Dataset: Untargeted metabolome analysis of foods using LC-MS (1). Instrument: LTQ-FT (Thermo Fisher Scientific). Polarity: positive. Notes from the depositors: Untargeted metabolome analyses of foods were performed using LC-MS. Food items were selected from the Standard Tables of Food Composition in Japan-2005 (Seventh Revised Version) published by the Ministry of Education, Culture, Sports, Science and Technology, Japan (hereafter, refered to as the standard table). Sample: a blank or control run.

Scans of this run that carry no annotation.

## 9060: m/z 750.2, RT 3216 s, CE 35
672.1:100

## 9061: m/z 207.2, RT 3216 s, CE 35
133.1:36 145.2:31 151.1:100 186.1:16

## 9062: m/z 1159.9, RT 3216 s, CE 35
636.0:100

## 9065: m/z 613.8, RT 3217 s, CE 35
474.0:59 476.2:100 479.4:22 513.2:90 567.1:59 578.2:55 595.1:33 596.8:59

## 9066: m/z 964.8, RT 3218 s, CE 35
276.0:77 289.9:42 779.2:100 890.4:48 947.3:44

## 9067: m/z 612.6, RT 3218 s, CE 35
593.8:100

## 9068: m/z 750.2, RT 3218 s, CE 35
230.9:11 720.1:100

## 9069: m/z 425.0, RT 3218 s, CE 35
232.3:100 330.0:76 341.4:26 393.4:28 407.3:35

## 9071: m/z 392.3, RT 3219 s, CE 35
149.0:48 161.2:19 167.0:34 168.0:14 229.0:11 260.4:14 261.0:15 279.2:12 279.8:52 287.3:10 351.0:10 369.4:10 374.2:40 374.9:100

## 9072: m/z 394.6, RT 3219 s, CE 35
112.7:16 130.9:20 160.7:10 295.8:10 307.2:20 312.3:12 313.2:14 335.2:20 340.2:35 358.0:39 359.3:17 377.3:100

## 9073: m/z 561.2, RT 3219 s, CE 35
465.4:100 515.2:40 523.0:36 530.6:57 542.8:23

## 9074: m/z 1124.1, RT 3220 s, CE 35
717.0:12 879.7:37 1007.7:100

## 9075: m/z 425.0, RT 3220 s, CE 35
232.9:9 251.0:12 267.5:6 373.4:14 379.1:19 380.4:22 381.4:12 389.2:10 394.4:20 402.5:58 405.0:21 406.4:66 407.3:100 409.5:12

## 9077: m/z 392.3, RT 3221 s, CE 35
127.1:4 127.9:5 135.0:3 138.7:4 148.9:100 150.2:6 153.2:13 154.9:22 163.1:5 166.9:32 198.8:8 225.3:3 257.1:5 261.1:30 261.8:9 278.5:7 279.4:26 280.3:22 289.3:15 300.4:3 304.4:7 332.0:4 337.2:7 343.1:6 357.0:36 374.3:37 375.3:15

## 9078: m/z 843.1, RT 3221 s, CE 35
509.9:11 529.3:60 791.1:34 811.3:39 825.5:51 829.8:100

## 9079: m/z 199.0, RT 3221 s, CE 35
78.8:19 80.4:36 82.8:54 86.1:6 93.1:11 95.1:18 97.0:31 100.0:19 107.8:7 110.8:19 112.1:9 121.2:13 121.9:11 122.9:10 125.1:11 125.9:21 131.1:7 135.0:21 136.1:17 141.1:45 157.9:100 163.1:58 169.4:18 180.2:7 181.1:91 190.1:45

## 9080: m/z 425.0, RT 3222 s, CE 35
251.1:10 337.2:44 365.3:100 381.2:57 382.9:14 406.1:21 407.1:16

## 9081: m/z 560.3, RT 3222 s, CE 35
441.6:60 443.4:95 445.3:73 541.7:41 543.2:100 546.4:51

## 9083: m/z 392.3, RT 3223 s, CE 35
136.4:6 149.0:100 149.9:18 165.2:11 166.7:11 167.6:24 175.1:21 179.0:20 194.9:10 242.9:9 260.5:7 271.0:28 278.9:20 280.0:43 311.4:7 314.4:25 322.0:15 325.0:23 343.2:51 351.3:9 356.6:29 373.7:57

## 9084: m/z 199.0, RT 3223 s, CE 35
69.1:10 71.0:6 72.1:9 81.1:11 84.0:5 86.0:10 95.1:6 97.1:25 98.0:5 100.1:9 108.1:7 111.0:20 122.1:10 123.3:7 135.1:11 138.8:4 141.1:14 142.1:15 142.8:6 151.0:7 152.9:5 156.1:9 158.0:100 163.1:9 169.1:6 170.1:5 180.2:11 181.1:36

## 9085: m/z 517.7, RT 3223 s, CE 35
173.0:17 255.1:68 338.1:15 384.5:100 432.0:22 507.8:42

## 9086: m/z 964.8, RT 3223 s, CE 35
382.5:100 814.8:56 943.3:53 947.1:53

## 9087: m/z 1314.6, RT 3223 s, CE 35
595.5:30 1048.3:31 1109.9:16 1271.8:100

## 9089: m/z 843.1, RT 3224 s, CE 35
246.5:39 807.6:29 814.1:53 824.5:100

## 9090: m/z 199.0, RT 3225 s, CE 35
69.0:12 71.0:7 81.0:8 82.9:38 85.6:10 93.0:51 93.9:12 94.9:16 96.9:40 99.9:16 106.9:21 110.9:19 112.1:10 121.1:20 122.0:20 123.2:7 134.9:11 139.0:16 152.5:16 153.2:22 155.0:6 157.2:19 157.9:100 163.2:34 167.1:15 168.9:64 170.1:5 181.1:99

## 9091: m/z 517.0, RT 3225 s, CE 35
375.1:100

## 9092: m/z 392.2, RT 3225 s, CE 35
141.9:36 149.0:43 149.9:100 153.2:12 167.0:9 167.9:17 169.2:11 207.4:12 261.0:20 278.8:27 280.1:36 323.1:21 353.5:8 356.5:16 373.7:6 375.2:28 392.0:42

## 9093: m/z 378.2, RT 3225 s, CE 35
183.3:9 234.8:16 237.1:33 279.7:9 297.1:23 311.2:13 330.1:34 343.4:9 355.0:10 360.8:100 361.5:16

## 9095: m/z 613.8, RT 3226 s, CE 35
479.1:19 506.1:11 507.3:12 567.2:62 597.7:100 613.7:22

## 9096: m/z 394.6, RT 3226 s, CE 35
153.1:59 170.9:19 178.9:24 251.4:15 252.8:15 265.2:58 282.4:21 291.2:28 295.5:36 327.2:23 331.1:15 333.5:28 335.1:48 351.4:42 352.7:21 356.3:23 359.1:80 376.3:100

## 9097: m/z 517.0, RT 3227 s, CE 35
314.3:23 316.5:48 387.6:32 398.6:100 449.3:19 486.4:13 499.2:91

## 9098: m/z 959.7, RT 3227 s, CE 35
498.7:100 833.9:100

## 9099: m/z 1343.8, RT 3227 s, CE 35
409.2:19 437.0:31 1160.8:100 1215.0:45

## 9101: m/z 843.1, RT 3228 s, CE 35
348.4:100 399.4:37 672.5:57

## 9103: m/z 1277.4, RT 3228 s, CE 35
538.0:98 1240.9:100

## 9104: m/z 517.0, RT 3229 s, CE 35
409.7:100

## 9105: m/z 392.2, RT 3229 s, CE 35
138.8:40 149.0:12 150.0:45 167.2:100 168.1:35 213.0:36 257.4:45 261.3:25 263.5:22 279.8:19 373.4:57 374.2:10 375.3:84

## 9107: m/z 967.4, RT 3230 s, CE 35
294.3:100 576.4:89 635.7:32

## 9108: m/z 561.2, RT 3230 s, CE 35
178.3:50 343.1:53 435.7:15 472.0:100 520.1:57 524.5:21

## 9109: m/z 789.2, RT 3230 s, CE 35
243.8:73 603.6:83 779.1:100 781.5:18

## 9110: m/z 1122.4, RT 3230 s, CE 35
758.4:19 779.7:100 878.0:31 889.8:58 990.1:50 991.2:14 1042.6:26 1105.8:46 1106.7:8

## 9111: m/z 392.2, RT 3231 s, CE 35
149.3:48 149.9:63 166.8:17 279.0:100 280.1:69 319.0:25 356.1:32 373.7:42

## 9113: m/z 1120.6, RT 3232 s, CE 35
686.2:80 740.0:86 880.8:100

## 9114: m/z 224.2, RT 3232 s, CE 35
134.1:10 180.0:8 182.9:100 200.7:9 206.3:10 207.2:52

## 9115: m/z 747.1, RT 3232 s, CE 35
498.8:41 595.6:24 710.8:17 719.5:100 729.2:55

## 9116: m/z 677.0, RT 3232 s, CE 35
227.9:47 402.6:20 584.8:44 646.2:100

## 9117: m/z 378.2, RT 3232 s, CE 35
144.8:9 147.9:7 225.1:16 279.9:17 289.1:27 315.2:39 341.8:9 343.4:23 358.8:18 360.0:14 360.9:100

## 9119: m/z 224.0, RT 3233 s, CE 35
159.1:7 179.7:3 183.0:100 200.8:12 205.2:4 207.1:25 210.3:5 219.3:5

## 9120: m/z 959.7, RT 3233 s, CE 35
564.9:63 921.7:100

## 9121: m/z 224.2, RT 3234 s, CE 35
144.9:5 182.9:100 200.9:18 207.1:45

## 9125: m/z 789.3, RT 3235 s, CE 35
577.5:100 753.0:55
